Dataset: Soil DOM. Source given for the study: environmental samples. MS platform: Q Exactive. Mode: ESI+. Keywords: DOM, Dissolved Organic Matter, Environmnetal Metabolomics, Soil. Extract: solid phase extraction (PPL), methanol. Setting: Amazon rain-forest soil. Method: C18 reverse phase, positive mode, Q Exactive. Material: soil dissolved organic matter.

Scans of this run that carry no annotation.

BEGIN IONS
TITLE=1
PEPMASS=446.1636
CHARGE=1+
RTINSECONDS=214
446.1639 999
411.1292 422
411.0862 193
397.1114 182
393.1140 379
383.1342 161
375.1055 193
365.1235 348
365.0848 171
351.1059 262
347.1118 230
333.0970 192
319.1168 179
305.0990 174
277.1057 189
231.1007 189
217.0852 169
163.0750 172
END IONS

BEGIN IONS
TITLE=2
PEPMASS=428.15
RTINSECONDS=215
411.1229 530
393.1541 822
393.1158 999
375.1438 647
375.1026 512
365.1217 775
357.1324 384
347.1484 416
347.1109 670
333.0956 292
329.1371 401
319.1167 288
301.1056 370
287.0899 327
273.1105 266
259.0956 325
255.1003 292
243.1009 271
END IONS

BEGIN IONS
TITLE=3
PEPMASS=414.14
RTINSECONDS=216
397.1561 386
397.1035 477
379.1377 999
379.0994 623
361.1270 804
361.0890 317
351.1426 332
351.1053 332
343.1164 281
333.1319 573
333.0955 280
319.1167 265
315.1211 431
301.1053 290
291.0844 236
287.1263 317
273.1108 348
255.1010 238
END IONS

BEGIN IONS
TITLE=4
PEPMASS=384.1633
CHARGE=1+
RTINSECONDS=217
384.1633 363
367.1393 718
367.0939 374
349.1638 269
349.1269 999
349.0896 335
331.1517 220
331.1162 585
321.1319 366
321.0945 251
303.1210 553
289.1057 250
285.1098 354
271.0963 193
261.1116 216
243.1004 268
229.0854 210
215.1071 224
END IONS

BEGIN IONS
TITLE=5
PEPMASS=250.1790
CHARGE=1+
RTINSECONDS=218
250.1789 999
158.1169 277
91.0538 571
END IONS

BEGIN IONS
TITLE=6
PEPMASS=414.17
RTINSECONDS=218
414.1666 539
397.1566 417
397.1039 533
379.1374 999
379.0997 652
361.1267 873
361.0889 277
351.1416 345
351.1060 406
343.1159 373
333.1317 574
333.0949 439
319.1160 329
315.1204 459
305.1002 261
301.1050 324
287.1263 324
259.0958 313
END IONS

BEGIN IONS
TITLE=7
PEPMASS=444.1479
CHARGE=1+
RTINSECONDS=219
427.1149 736
409.1569 824
409.1036 999
391.1420 843
391.0925 660
381.1153 561
373.1251 449
363.1443 575
363.1033 607
349.0902 391
345.1315 470
335.1114 401
331.1155 482
331.0802 375
303.1205 433
289.1054 483
275.0897 372
189.0900 357
END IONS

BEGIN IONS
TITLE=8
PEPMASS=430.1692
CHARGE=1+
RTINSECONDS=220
413.1498 442
395.1346 938
395.0939 460
381.1209 296
377.1606 369
377.1215 999
367.1396 377
367.0965 355
363.1085 280
359.1118 292
349.1268 612
335.1110 311
331.1158 540
317.1001 438
303.1209 295
289.1051 333
247.0959 281
201.0908 280
END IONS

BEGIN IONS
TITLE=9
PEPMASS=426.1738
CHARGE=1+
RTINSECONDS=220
426.1783 276
409.1543 548
409.1003 396
391.1405 999
391.0995 467
373.1263 539
363.1438 327
363.1044 337
345.1317 470
331.1169 373
327.1210 332
317.1371 257
317.1006 276
301.1065 207
299.1265 226
285.1106 267
271.0953 219
215.1055 220
END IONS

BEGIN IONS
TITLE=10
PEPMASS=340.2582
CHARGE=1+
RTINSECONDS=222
340.2580 899
323.1109 11
322.2473 999
305.1365 12
305.0997 10
228.1582 16
227.1745 217
226.1907 56
209.1640 503
208.1802 12
115.0751 11
114.0909 228
113.1068 99
96.0804 216
79.0540 11
END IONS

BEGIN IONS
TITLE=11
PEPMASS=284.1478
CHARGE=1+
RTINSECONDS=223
284.1483 345
267.1213 999
266.1465 51
252.1356 35
249.1110 213
234.1232 31
231.1009 37
221.1155 179
217.0966 25
203.1059 76
189.1022 67
175.1107 63
159.1161 67
144.1015 46
121.1007 49
121.0642 248
105.0693 32
93.0694 33
END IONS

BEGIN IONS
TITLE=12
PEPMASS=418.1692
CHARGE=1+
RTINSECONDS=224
383.1361 970
383.0869 735
365.1216 999
355.0998 557
351.1068 389
347.1113 432
344.1117 976
337.1271 848
337.0895 432
323.1115 422
323.0744 441
319.1139 573
305.1000 691
291.1206 482
277.1053 426
259.0956 378
217.0856 395
189.0903 439
END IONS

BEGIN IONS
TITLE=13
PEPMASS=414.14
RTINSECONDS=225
397.1544 459
397.1013 357
379.1372 999
379.0993 433
361.1267 641
351.1382 294
351.1072 364
343.1164 318
333.1313 631
319.1164 250
315.1209 313
301.1053 280
287.1262 252
287.0899 212
273.1108 310
269.1160 218
231.1019 216
227.1059 221
END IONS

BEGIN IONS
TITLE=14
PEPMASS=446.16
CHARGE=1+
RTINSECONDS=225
411.1268 999
411.0860 297
393.1623 438
393.1117 651
383.1324 396
379.1005 350
375.1049 338
365.1215 430
361.0897 331
351.1072 407
347.1109 396
337.1262 288
333.0952 472
319.1162 371
305.1002 471
287.0897 321
245.0795 331
175.0746 294
END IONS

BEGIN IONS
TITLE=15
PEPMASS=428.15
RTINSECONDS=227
411.1234 719
393.1545 662
393.1159 999
375.1462 604
375.1023 463
365.1218 498
357.1322 304
347.1484 528
347.1111 580
333.1305 321
333.0962 312
329.1372 401
315.0842 316
301.1051 311
287.1262 278
287.0897 276
273.1107 270
259.0952 315
END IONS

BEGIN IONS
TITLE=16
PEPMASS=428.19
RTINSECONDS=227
411.1232 613
393.1541 690
393.1161 999
375.1450 617
375.1013 433
365.1217 541
347.1456 403
347.1100 512
333.1325 264
333.0952 357
329.1374 366
319.1165 249
315.1211 305
301.1053 287
287.0899 283
273.1108 292
227.1063 261
213.0898 249
END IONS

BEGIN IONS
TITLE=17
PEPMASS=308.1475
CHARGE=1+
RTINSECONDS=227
308.1475 999
290.1366 244
290.1033 17
280.1512 30
272.1261 22
264.1577 36
262.1425 93
248.1271 220
246.1481 19
244.1319 22
202.0847 12
196.0953 24
194.0806 16
182.0804 428
167.0927 23
166.0856 97
154.0493 72
109.0644 863
END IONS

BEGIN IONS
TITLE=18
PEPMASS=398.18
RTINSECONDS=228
398.1842 483
381.1602 497
381.1107 582
363.1428 999
363.1048 707
345.1320 775
345.0944 273
335.1479 305
335.1105 414
327.1212 256
317.1366 569
317.1002 417
299.1257 332
285.1104 397
271.1313 280
257.1169 330
243.0995 215
231.1003 214
END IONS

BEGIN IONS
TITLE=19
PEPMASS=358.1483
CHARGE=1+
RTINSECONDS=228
341.1213 610
323.1475 364
323.1111 999
309.0952 279
305.1362 372
305.1000 427
295.1160 364
287.1261 211
281.1005 201
277.1057 471
263.0903 357
249.1116 199
245.1166 183
245.0799 288
235.0957 262
231.1016 228
217.0855 323
175.0751 192
END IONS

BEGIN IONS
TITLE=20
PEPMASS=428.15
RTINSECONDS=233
411.1670 291
411.1212 566
393.1541 573
393.1155 999
375.1428 535
375.1045 415
365.1216 460
357.1323 273
347.1480 430
347.1109 451
333.0952 289
329.1370 379
319.1163 272
305.1000 254
301.1057 243
287.1264 270
287.0894 249
273.1109 266
END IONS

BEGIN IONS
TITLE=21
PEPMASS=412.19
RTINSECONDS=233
395.1306 700
377.1656 308
377.1204 999
359.1479 344
359.1107 492
349.1273 348
331.1525 270
331.1157 425
317.1002 195
313.1411 176
313.1050 264
303.1212 172
289.1055 225
285.1107 210
271.0952 285
243.1001 210
229.0854 183
97.0647 222
END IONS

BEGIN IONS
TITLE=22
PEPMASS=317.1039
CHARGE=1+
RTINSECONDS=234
317.1042 999
299.1308 14
299.0934 302
282.1029 17
257.0820 25
239.0720 23
221.0627 16
211.0769 16
193.0673 49
177.0905 16
167.1060 20
161.0955 24
149.0955 599
133.0639 22
121.1006 22
121.0643 194
107.0851 103
91.0209 29
END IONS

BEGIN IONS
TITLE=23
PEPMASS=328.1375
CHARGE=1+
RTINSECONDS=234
328.1413 696
311.1103 999
310.1281 460
296.1570 324
293.1366 416
293.1003 918
275.1256 261
265.1060 660
247.0953 339
219.1011 275
195.1217 227
191.0692 427
175.0746 217
165.0534 237
163.0743 263
133.0851 237
109.0643 357
89.0594 593
END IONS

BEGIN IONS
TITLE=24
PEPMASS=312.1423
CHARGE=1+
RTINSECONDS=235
312.1440 96
295.1157 75
294.1320 999
277.1056 61
276.1220 25
249.1110 43
231.1011 26
230.1165 27
217.1088 31
203.1057 235
188.1057 34
175.1108 55
175.0746 41
173.0950 32
162.0904 30
161.0954 275
149.0954 29
147.0797 49
END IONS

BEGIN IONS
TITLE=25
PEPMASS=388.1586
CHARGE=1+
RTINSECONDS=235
371.1327 333
353.1588 258
353.1218 999
353.0838 220
339.1070 241
335.1472 371
335.1107 522
325.1264 313
307.1155 471
293.1004 378
289.1053 260
275.0903 266
265.1057 226
261.1106 242
247.0957 298
219.1005 241
215.1059 253
205.0855 220
END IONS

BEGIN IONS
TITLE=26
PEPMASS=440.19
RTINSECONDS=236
423.1205 679
405.1592 999
405.1057 601
387.1455 776
387.0980 414
377.1646 371
377.1169 411
369.1314 300
361.1266 262
359.1521 430
359.1081 514
345.1335 268
341.1372 310
331.1148 269
317.1003 286
285.1107 297
271.0954 314
253.1215 285
END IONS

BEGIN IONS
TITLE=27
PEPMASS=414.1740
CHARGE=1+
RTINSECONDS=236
397.1536 484
397.1104 299
379.1371 999
379.0992 452
361.1265 740
351.1440 352
351.1049 309
343.1156 248
333.1318 478
333.0948 308
319.1158 343
315.1206 363
305.1004 220
301.1056 311
287.1262 279
273.1106 246
245.1165 238
227.1062 217
END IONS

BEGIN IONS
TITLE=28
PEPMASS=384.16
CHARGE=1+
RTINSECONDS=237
367.1375 880
349.1644 235
349.1266 999
349.0894 232
331.1529 303
331.1161 572
321.1323 414
303.1207 542
289.1060 277
285.1107 296
275.1264 225
271.0952 231
261.1106 273
257.1161 281
243.1003 293
215.1055 237
201.0905 268
175.0740 218
END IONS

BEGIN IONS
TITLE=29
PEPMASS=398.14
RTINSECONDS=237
398.1352 289
381.1590 568
381.1091 519
363.1427 999
363.1050 676
345.1321 704
345.0946 295
335.1476 454
335.1113 442
317.1370 515
317.1002 401
303.1212 326
299.1266 377
289.1058 287
285.1108 364
257.1160 298
243.1003 354
215.1061 385
END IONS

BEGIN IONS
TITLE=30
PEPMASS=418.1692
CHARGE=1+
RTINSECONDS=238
383.1338 999
383.0935 426
369.1154 320
365.1213 828
355.1373 330
355.0988 435
351.1063 461
347.1116 304
344.1111 827
337.1260 538
337.0895 312
323.1113 467
323.0738 357
319.1131 481
305.1000 443
291.0850 311
277.1055 433
217.0840 306
END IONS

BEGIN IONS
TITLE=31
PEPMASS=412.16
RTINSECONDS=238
412.1574 296
395.1290 599
377.1589 513
377.1210 999
359.1497 402
359.1091 479
349.1267 486
341.1360 223
331.1526 236
331.1154 503
313.1419 220
303.1206 221
289.1051 291
287.1260 230
285.1104 301
271.0951 294
243.1005 302
227.1056 252
END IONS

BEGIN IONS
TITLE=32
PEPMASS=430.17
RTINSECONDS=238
413.1451 394
395.1328 999
395.0926 280
381.1192 234
377.1650 363
377.1212 650
367.1386 459
359.1487 242
359.1092 238
349.1262 600
335.1107 410
331.1160 342
321.1316 257
317.1004 334
303.1206 265
289.1052 331
243.1008 265
189.0901 243
END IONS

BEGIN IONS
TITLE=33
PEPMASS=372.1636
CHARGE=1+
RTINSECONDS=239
355.1370 615
355.0999 240
337.1631 244
337.1264 999
337.0892 348
323.1113 292
319.1525 312
319.1158 606
309.1314 354
309.0951 255
291.1209 550
277.1057 400
273.1104 305
259.0959 290
245.1163 226
231.1005 377
117.0542 389
89.0594 260
END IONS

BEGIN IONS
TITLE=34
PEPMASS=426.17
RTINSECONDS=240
426.1741 315
409.1521 560
409.0992 314
391.1384 999
391.0982 342
373.1687 307
373.1247 612
363.1429 444
345.1322 519
331.1156 281
327.1212 399
317.1362 227
313.1057 241
299.1260 262
285.1105 327
267.1000 234
227.1056 226
215.1056 258
END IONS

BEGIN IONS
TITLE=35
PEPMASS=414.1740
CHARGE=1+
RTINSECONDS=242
397.1518 534
397.1091 274
379.1374 999
379.0990 364
361.1640 310
361.1267 742
351.1436 410
351.1059 276
343.1162 298
333.1316 527
319.1160 363
315.1211 372
301.1053 315
287.1261 296
273.1104 344
255.1007 237
245.1157 258
227.1058 268
END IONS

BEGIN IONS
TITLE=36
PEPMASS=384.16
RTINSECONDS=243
384.1647 263
367.1377 644
367.0999 200
349.1643 316
349.1269 999
349.0895 260
331.1524 263
331.1157 538
321.1317 396
303.1209 516
289.1056 313
285.1100 213
275.1271 240
271.0948 225
261.1117 219
257.1159 252
243.1007 291
215.1059 189
END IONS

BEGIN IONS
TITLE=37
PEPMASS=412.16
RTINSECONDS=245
395.1286 726
377.1596 692
377.1210 999
359.1483 455
359.1109 573
349.1268 443
331.1524 266
331.1151 543
317.1369 222
317.1004 290
313.1412 301
313.1049 251
303.1211 253
299.0893 248
289.1053 273
285.1109 346
271.1295 260
271.0951 279
END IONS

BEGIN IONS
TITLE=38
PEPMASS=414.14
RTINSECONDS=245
397.1521 480
397.1086 250
379.1370 999
379.0989 419
361.1641 226
361.1266 690
351.1425 371
351.1050 224
343.1159 220
333.1316 523
333.0945 216
319.1161 292
315.1202 325
305.1002 211
301.1052 354
287.1259 275
273.1097 265
245.1155 219
END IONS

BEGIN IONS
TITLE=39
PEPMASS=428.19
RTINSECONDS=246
411.1660 267
411.1209 457
393.1541 764
393.1155 999
375.1427 536
375.1050 402
365.1198 415
347.1479 482
347.1111 525
333.1302 318
333.0989 296
329.1362 310
315.1209 294
305.1001 265
301.1420 308
301.1053 282
287.0894 262
273.1108 285
END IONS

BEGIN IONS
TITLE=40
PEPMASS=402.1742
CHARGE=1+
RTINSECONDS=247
385.1533 320
385.1039 316
367.1375 999
367.0993 530
353.1227 267
349.1264 762
339.1426 429
339.1053 301
335.1110 309
321.1316 521
321.0949 242
307.1158 346
303.1211 326
289.1054 361
275.0897 251
261.1104 331
243.1007 249
215.1057 243
END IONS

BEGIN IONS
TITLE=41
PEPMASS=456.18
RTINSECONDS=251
456.1775 213
439.1664 198
421.1543 446
421.1066 227
403.1366 360
393.1579 161
389.1262 137
375.1453 999
361.1275 171
357.1322 204
343.1166 142
315.1211 168
301.1035 140
273.1083 142
269.1155 145
165.0652 174
153.0648 251
125.0705 289
END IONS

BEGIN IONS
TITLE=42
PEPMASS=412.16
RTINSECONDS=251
395.1288 831
377.1566 556
377.1176 999
359.1458 406
359.1072 460
349.1239 449
341.1345 235
331.1501 341
331.1130 503
313.1393 246
313.1025 234
303.1180 295
289.1029 226
285.1083 315
271.1315 217
271.0950 301
257.1156 247
243.1011 244
END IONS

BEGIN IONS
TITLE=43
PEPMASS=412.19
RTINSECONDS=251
412.1880 262
395.1689 286
395.1286 781
377.1569 634
377.1189 999
359.1457 639
359.1079 519
349.1244 562
331.1511 441
331.1134 602
317.1314 266
317.0988 252
313.1402 318
303.1186 334
299.0878 255
289.1038 267
285.1089 269
257.1159 257
END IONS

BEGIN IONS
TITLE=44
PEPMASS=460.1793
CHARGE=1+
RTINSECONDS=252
460.1764 999
425.1474 383
425.0995 166
411.1288 146
407.1308 339
393.0764 146
389.1196 164
379.1395 260
375.1055 156
365.1250 214
365.0845 177
347.1115 209
319.1158 182
301.1052 180
273.1106 174
259.0951 194
175.0746 152
109.0643 152
END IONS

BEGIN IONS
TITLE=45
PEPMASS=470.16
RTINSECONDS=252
453.1355 323
435.1792 456
435.1178 999
417.1588 541
417.1133 444
407.1288 502
399.1429 337
389.1639 493
389.1167 599
375.1054 333
371.1512 415
361.1261 353
357.1323 373
343.1157 428
329.1005 345
283.0952 365
257.1160 410
201.0898 375
END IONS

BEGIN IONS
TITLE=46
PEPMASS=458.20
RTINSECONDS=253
441.1310 498
423.1676 541
423.1190 878
405.1591 999
405.1142 575
395.1300 529
387.1461 385
377.1637 407
377.1191 799
363.1057 501
359.1119 419
345.1310 377
317.1005 372
299.1255 370
289.1056 405
275.0896 411
271.0939 396
217.0841 379
END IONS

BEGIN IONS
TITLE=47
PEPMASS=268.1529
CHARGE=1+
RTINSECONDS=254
268.1526 362
251.1266 540
250.1792 11
233.1161 90
215.1061 28
210.1478 11
205.1214 999
189.1264 26
187.1112 23
161.1320 10
161.0952 20
159.1158 25
147.1161 14
145.1003 36
133.1005 23
119.0852 11
END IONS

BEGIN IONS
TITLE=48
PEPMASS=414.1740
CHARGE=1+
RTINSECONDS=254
397.1492 496
379.1371 999
379.0988 353
365.1225 210
361.1645 264
361.1267 583
351.1427 375
347.1114 249
333.1317 517
319.1160 381
315.1210 393
301.1050 324
291.1209 227
287.1262 295
273.1107 288
259.0950 239
255.1010 212
227.1052 208
END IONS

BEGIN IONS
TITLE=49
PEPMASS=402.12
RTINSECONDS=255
402.1149 405
384.1061 999
369.0828 370
368.0750 103
367.1353 244
367.0981 104
351.0723 132
349.1248 166
340.0798 183
321.1302 110
313.1054 190
307.1144 98
303.1194 85
289.1037 107
261.1095 85
208.0596 101
195.0643 200
190.0488 87
END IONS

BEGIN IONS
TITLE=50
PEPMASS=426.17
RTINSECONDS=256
409.1490 625
391.1375 999
391.0984 264
373.1669 316
373.1234 500
363.1425 405
349.1293 228
345.1311 541
331.1157 393
327.1216 322
317.1367 249
313.1056 248
299.1265 273
285.1105 311
257.1170 238
243.1001 202
241.1207 210
239.1055 198
END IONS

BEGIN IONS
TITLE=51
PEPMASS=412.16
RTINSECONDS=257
395.1703 256
395.1286 714
377.1595 557
377.1209 999
359.1475 559
359.1099 360
349.1638 240
349.1267 436
331.1526 331
331.1159 398
317.1005 306
313.1415 289
303.1214 256
299.1258 241
289.1051 254
271.0966 285
219.0276 345
97.0643 238
END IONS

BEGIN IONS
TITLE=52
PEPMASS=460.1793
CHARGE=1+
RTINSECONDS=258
460.1776 999
428.1518 235
425.1466 230
411.1268 102
407.1304 176
397.1096 94
393.1159 96
389.1202 99
379.1413 147
365.1211 133
361.1266 116
347.1104 177
333.1303 112
319.1153 132
287.0898 107
259.0950 100
137.0590 102
103.0383 97
END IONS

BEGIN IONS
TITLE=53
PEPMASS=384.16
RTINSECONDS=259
367.1373 798
349.1640 399
349.1265 999
331.1523 345
331.1155 623
321.1318 474
303.1567 233
303.1208 435
289.1057 314
285.1468 238
285.1105 263
275.1261 218
271.0952 271
261.1108 216
257.1160 288
243.1003 323
215.1055 222
201.0901 213
END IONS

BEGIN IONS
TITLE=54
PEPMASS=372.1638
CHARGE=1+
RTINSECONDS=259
355.1373 503
355.0988 211
337.1633 361
337.1262 999
337.0891 231
319.1526 335
319.1155 440
309.1311 361
305.1005 222
291.1209 462
277.1053 330
273.1110 207
263.1257 202
259.0948 268
249.1107 216
245.1168 248
231.1008 287
217.0848 207
END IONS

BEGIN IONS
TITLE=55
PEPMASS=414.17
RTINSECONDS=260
414.1751 312
397.1503 464
379.1757 244
379.1371 999
379.0991 247
361.1641 423
361.1264 566
351.1419 381
347.1114 249
337.1268 221
333.1316 606
319.1159 361
315.1212 298
305.1364 277
301.1056 293
291.1210 230
273.1106 315
259.0950 245
END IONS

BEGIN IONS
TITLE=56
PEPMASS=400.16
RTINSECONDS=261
383.1315 656
365.1588 685
365.1207 999
347.1478 601
347.1107 495
337.1265 552
329.1370 276
323.1115 263
319.1527 404
319.1158 508
305.1367 273
305.0999 449
301.1416 333
287.1257 292
287.0893 296
273.1108 283
259.1302 302
259.0966 313
END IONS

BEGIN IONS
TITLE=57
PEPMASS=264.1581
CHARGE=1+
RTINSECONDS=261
264.1580 578
165.0539 999
100.1116 511
91.0538 15
83.0852 42
END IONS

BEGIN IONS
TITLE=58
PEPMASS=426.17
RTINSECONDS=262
426.1680 312
409.1492 645
391.1763 271
391.1361 999
373.1653 357
373.1247 479
363.1421 406
355.1522 248
345.1320 564
331.1165 338
327.1211 285
317.1374 219
313.1051 264
303.1210 272
299.1261 248
285.1101 295
257.1157 229
239.1062 226
END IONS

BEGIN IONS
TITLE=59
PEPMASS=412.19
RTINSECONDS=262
395.1707 428
395.1280 992
377.1589 999
377.1207 975
359.1477 762
359.1103 515
349.1642 368
349.1264 659
341.1371 337
331.1520 521
331.1158 544
317.1369 358
317.1005 409
313.1415 385
299.1261 380
289.1054 384
285.1105 327
271.1304 371
END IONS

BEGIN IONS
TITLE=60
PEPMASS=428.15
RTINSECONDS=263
411.1654 308
411.1184 457
393.1532 999
393.1148 638
375.1438 603
375.0988 279
365.1185 379
357.1317 283
347.1480 487
347.1109 378
333.1320 337
329.1369 370
319.1162 258
315.1208 375
301.1053 261
287.1260 318
273.1109 286
269.1160 260
END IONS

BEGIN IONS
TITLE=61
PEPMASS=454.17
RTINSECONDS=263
437.1384 861
436.3375 401
419.1711 673
419.1250 999
401.1664 489
401.1147 623
391.1750 310
391.1369 347
373.1242 654
359.1103 401
341.0996 320
327.1201 365
313.1051 314
299.1264 312
295.1307 322
281.1155 299
269.1155 326
125.0591 319
END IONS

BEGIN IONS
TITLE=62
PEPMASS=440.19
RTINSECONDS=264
423.1761 331
423.1168 551
405.1574 999
405.1049 637
387.1447 746
387.0979 357
377.1629 371
377.1178 559
369.1313 364
359.1486 680
359.1093 395
345.1321 413
341.1377 439
327.1216 535
313.1413 288
299.1266 416
271.1312 308
271.0961 300
END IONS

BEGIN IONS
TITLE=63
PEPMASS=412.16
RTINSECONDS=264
412.1548 311
395.1703 305
395.1284 759
377.1589 832
377.1209 999
359.1477 655
359.1102 426
349.1263 584
341.1373 353
331.1528 503
331.1156 456
313.1420 393
313.1050 285
303.1215 324
299.1257 280
289.1054 311
285.1105 287
271.1291 283
END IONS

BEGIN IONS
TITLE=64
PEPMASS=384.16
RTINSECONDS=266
367.1750 178
367.1368 557
349.1638 330
349.1263 999
335.1112 189
331.1523 344
331.1155 433
321.1318 425
317.1007 199
303.1569 217
303.1208 471
289.1055 309
285.1104 203
275.1263 209
271.0948 249
261.1107 220
257.1160 209
243.1007 257
END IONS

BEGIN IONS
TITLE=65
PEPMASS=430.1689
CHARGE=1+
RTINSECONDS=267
413.1435 182
395.1704 221
395.1314 444
381.1164 154
377.1593 217
377.1207 300
367.1373 240
363.1062 153
359.1478 140
349.1268 256
335.1108 248
331.1158 162
321.1318 137
317.1002 174
303.1206 167
289.1051 178
117.0541 999
103.0386 479
END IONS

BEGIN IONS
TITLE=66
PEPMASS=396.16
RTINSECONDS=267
396.1656 495
379.1823 355
379.1360 740
361.1641 515
361.1263 999
343.1532 371
343.1160 517
333.1319 523
315.1571 315
315.1205 493
301.1055 239
287.1265 237
283.0944 215
273.1115 299
269.1160 203
255.1362 199
255.1017 259
227.1063 201
END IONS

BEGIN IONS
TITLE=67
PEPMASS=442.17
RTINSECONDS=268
425.1403 438
407.1718 401
407.1276 999
389.1631 439
389.1173 516
379.1370 414
375.1027 308
361.1267 643
347.1115 469
343.1509 284
343.1180 269
333.1320 325
329.1371 265
329.1000 383
319.1158 307
315.1208 330
301.1048 326
287.1260 295
END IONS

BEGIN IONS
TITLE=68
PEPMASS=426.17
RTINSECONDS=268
426.1716 211
409.1482 517
391.1768 272
391.1363 999
373.1685 289
373.1233 413
363.1423 345
349.1293 188
345.1321 488
331.1167 302
327.1208 255
313.1047 195
303.1214 179
299.1259 289
285.1109 276
271.0950 181
257.1161 176
243.1004 186
END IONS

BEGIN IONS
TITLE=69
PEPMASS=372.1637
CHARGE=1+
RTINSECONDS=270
355.1374 500
355.0997 243
337.1635 357
337.1263 999
323.1109 189
319.1523 333
319.1158 406
309.1313 396
305.1005 215
291.1208 481
277.1056 346
259.0956 282
249.1113 219
245.1167 177
231.1010 241
217.1217 206
217.0857 180
203.1055 193
END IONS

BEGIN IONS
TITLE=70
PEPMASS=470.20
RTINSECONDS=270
453.1303 661
435.1725 999
435.1212 688
417.1552 985
407.1251 594
389.1613 527
389.1172 566
371.1476 526
361.1260 342
357.1325 510
343.1157 447
329.1371 340
329.0999 367
315.1208 379
311.1255 406
269.1163 371
239.1058 370
231.1009 428
END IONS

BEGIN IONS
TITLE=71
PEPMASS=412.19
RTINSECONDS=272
395.1704 413
395.1270 782
377.1594 801
377.1209 999
359.1478 675
359.1099 336
349.1640 301
349.1266 567
331.1530 425
331.1152 521
317.1375 289
313.1420 307
299.1259 350
289.1059 298
285.1104 316
271.1284 292
271.0966 336
243.1002 310
END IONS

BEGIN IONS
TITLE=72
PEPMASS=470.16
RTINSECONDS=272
453.1341 407
435.1742 989
435.1226 775
417.1554 999
407.1703 438
407.1238 569
389.1636 560
375.1454 509
375.1051 424
371.1473 485
361.1264 428
357.1316 496
329.1375 474
329.0998 419
315.1212 479
301.1051 412
297.1096 452
227.1059 401
END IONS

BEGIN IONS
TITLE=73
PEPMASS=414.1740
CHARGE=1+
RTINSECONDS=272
397.1491 486
379.1756 314
379.1367 999
365.1216 234
361.1641 276
361.1265 561
351.1425 430
347.1108 230
343.1533 209
333.1313 553
319.1155 333
315.1205 369
305.1369 210
301.1054 294
291.1208 236
287.1259 251
273.1104 283
231.1003 208
END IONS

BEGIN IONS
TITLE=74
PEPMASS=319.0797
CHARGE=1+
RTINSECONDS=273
319.0802 999
301.1430 40
301.0699 50
287.1374 57
275.0900 613
273.0749 149
259.0597 35
257.0795 394
255.0654 28
247.0952 156
245.0790 77
242.0564 142
241.1216 28
241.0857 28
229.0847 128
219.0644 31
199.0744 31
151.0383 102
END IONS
